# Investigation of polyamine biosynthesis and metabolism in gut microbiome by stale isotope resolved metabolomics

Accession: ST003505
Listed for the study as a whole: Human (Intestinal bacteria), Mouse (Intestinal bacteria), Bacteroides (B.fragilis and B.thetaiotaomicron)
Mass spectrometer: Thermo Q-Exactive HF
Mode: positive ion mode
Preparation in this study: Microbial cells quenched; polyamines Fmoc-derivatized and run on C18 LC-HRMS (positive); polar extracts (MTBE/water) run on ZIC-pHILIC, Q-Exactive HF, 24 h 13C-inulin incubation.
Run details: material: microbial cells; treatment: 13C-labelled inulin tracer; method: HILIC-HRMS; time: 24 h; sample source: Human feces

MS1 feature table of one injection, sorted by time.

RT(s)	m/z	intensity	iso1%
138	218.1748	4.0e5	-
138	242.1496	3.9e5	-
138	151.0964	3.7e5	-
138	114.0551	3.1e5	-
138	195.0877	2.5e5	-
138	190.0464	2.5e5	-
138	115.0755	2.5e5	-
138	146.1538	2.4e5	-
138	245.1129	2.4e5	-
138	345.2239	2.4e5	-
138	129.0562	2.2e5	-
138	243.1086	2.2e5	-
138	191.0483	2.1e5	-
138	135.0259	2.0e5	-
138	460.2688	1.8e6	-
138	228.1956	1.4e6	-
138	198.1851	4.2e5	-
138	211.1439	3.5e5	-
138	448.2326	3.4e5	-
138	217.0098	3.2e5	-
138	485.2895	2.5e5	46
138	217.1069	2.3e5	-
138	297.1332	2.2e5	-
138	186.1124	2.2e5	-
138	283.1285	2.2e5	-
138	502.3159	1.0e6	33
138	260.1965	9.6e5	16
138	197.1283	6.4e5	-
138	119.0858	5.7e5	-
138	516.3317	4.9e5	-
138	281.1380	3.7e5	-
138	173.0920	3.5e5	-
138	135.0805	3.5e5	-
138	431.2058	2.3e5	-
138	234.1082	2.1e5	-
139	548.2309	3.6e5	31
139	359.3150	3.0e5	-
140	158.1174	4.2e5	-
140	186.1487	3.7e5	-
140	156.1018	3.2e5	-
141	144.0654	5.6e5	-
141	134.0215	2.5e5	-
141	124.0393	2.8e6	-
141	133.0858	1.9e6	-
141	87.0809	6.6e5	-
141	139.0501	5.9e5	-
141	97.0652	2.2e5	-
141	134.0225	2.0e5	-
141	371.1007	6.3e5	-
142	140.1068	1.8e6	10
142	226.1798	1.2e6	-
142	174.0670	1.0e6	-
142	142.0862	4.8e5	-
142	440.4093	4.4e5	-
142	229.1003	4.3e5	-
142	236.1408	4.3e5	-
142	165.9990	3.9e5	-
142	135.0263	3.2e5	-
142	169.0970	3.1e5	-
142	121.0398	3.0e5	-
142	236.1487	2.7e5	-
142	331.2838	2.4e5	-
142	251.1499	2.7e6	13
142	261.1231	8.9e5	-
142	156.1382	7.4e5	-
142	461.2722	5.1e5	-
142	376.3416	3.7e5	-
142	209.1534	3.2e5	-
142	389.2522	2.6e5	69
142	463.1465	2.5e5	-
142	471.3611	2.3e5	-
142	173.1283	2.2e5	-
143	124.0393	2.5e6	-
143	213.1231	1.6e6	13
143	60.0452	1.0e6	-
143	112.0759	8.5e5	-
143	245.1279	6.3e5	21
143	101.0964	6.2e5	-
143	228.1340	5.5e5	-
143	99.0808	3.4e5	-
143	357.3357	3.0e5	-
143	276.1338	2.5e5	-
143	229.1989	2.3e5	-
143	363.2371	2.0e5	-
144	162.0759	6.6e5	-
144	199.1075	4.2e5	-
144	128.1070	3.8e5	-
144	173.0209	2.6e5	-
144	157.0971	2.0e5	-
144	209.9709	2.1e5	-
144	334.4783	2.0e5	-
147	462.1460	7.2e5	-
147	675.6753	4.5e5	42
147	536.1649	7.3e5	52
147	310.3100	6.8e5	-
147	418.1913	6.6e5	-
147	336.3255	5.9e5	29
147	610.1833	5.1e5	-
147	355.3678	4.8e5	-
147	298.0963	4.5e5	-
147	200.0439	2.6e5	-
147	468.4406	2.2e5	-
148	73.0655	2.5e6	-
148	171.1490	2.5e6	11
148	104.0708	2.4e6	5
148	146.0269	2.2e6	-
148	194.1174	2.1e6	-
148	134.0811	2.1e6	-
148	252.1087	1.9e6	11
148	261.2421	1.9e6	17
148	205.0857	1.7e6	13
148	126.0913	1.6e6	-
148	171.1126	1.6e6	-
148	128.0706	1.4e6	-
148	176.0552	1.4e6	-
148	251.1849	1.3e6	9
148	134.0447	1.3e6	-
148	194.0480	1.3e6	-
148	139.1116	1.1e6	-
148	194.0845	1.1e6	-
148	391.2836	1.1e6	23
148	181.0719	9.4e5	-
148	101.0601	8.9e5	-
148	160.0514	8.8e5	20
148	115.0948	8.5e5	-
148	246.1809	8.4e5	-
148	292.2842	8.4e5	-
148	174.1487	8.3e5	-
148	146.1650	8.2e5	-
148	191.1299	8.0e5	-
148	236.1123	7.9e5	-
148	149.9773	7.8e5	-
148	123.0553	7.7e5	-
148	175.1076	7.5e5	-
148	226.0199	7.3e5	-
148	88.0762	7.3e5	-
148	147.0762	7.0e5	-
148	167.0926	6.7e5	-
148	153.1272	6.6e5	-
148	148.1717	6.6e5	-
148	193.1433	6.4e5	-
148	162.0218	6.4e5	-
148	177.0868	6.3e5	-
148	144.1018	6.1e5	-
148	214.0594	6.1e5	-
148	136.0617	6.0e5	-
148	257.9919	6.0e5	-
148	116.0707	5.5e5	-
148	79.0218	5.3e5	-
148	164.0374	5.3e5	-
148	143.1065	5.3e5	-
148	234.0767	5.2e5	-
148	308.2791	5.2e5	-
148	148.0966	5.1e5	-
148	180.1017	5.0e5	-
148	158.0447	4.7e5	-
148	137.0547	4.6e5	-
148	488.3001	4.6e5	30
148	116.0166	4.5e5	-
148	145.1222	4.4e5	-
148	216.1956	4.2e5	-
148	156.0767	4.2e5	-
148	146.0810	4.2e5	-
148	297.0832	4.1e5	-
148	163.1327	4.0e5	-
148	170.0922	3.9e5	-
148	203.1024	3.8e5	-
148	256.1387	3.7e5	-
148	118.0500	3.5e5	-
148	152.0735	3.4e5	-
148	135.1015	3.4e5	-
148	127.1117	3.1e5	-
148	258.1097	3.1e5	-
148	199.1803	3.0e5	-
148	362.9863	3.0e5	-
148	151.9743	2.9e5	-
148	163.0613	2.9e5	-
148	143.0814	2.9e5	-
148	322.2947	2.9e5	-
148	318.2997	2.8e5	-
148	122.0965	2.8e5	-
148	185.0919	2.7e5	-
148	159.1127	2.7e5	-
148	134.0632	2.6e5	-
148	237.1347	2.6e5	-
148	278.1853	2.5e5	-
148	383.1543	2.5e5	-
148	303.1132	2.5e5	-
148	137.0595	2.5e5	-
148	291.2163	2.4e5	-
148	143.0702	2.4e5	-
148	227.1831	2.3e5	-
148	129.0910	2.3e5	-
148	182.0923	2.2e5	-
148	225.1381	2.1e5	-
148	157.1222	2.1e5	-
148	197.0945	2.1e5	-
148	170.1537	2.0e5	-
148	242.1747	2.0e5	-
148	107.0808	2.0e5	-
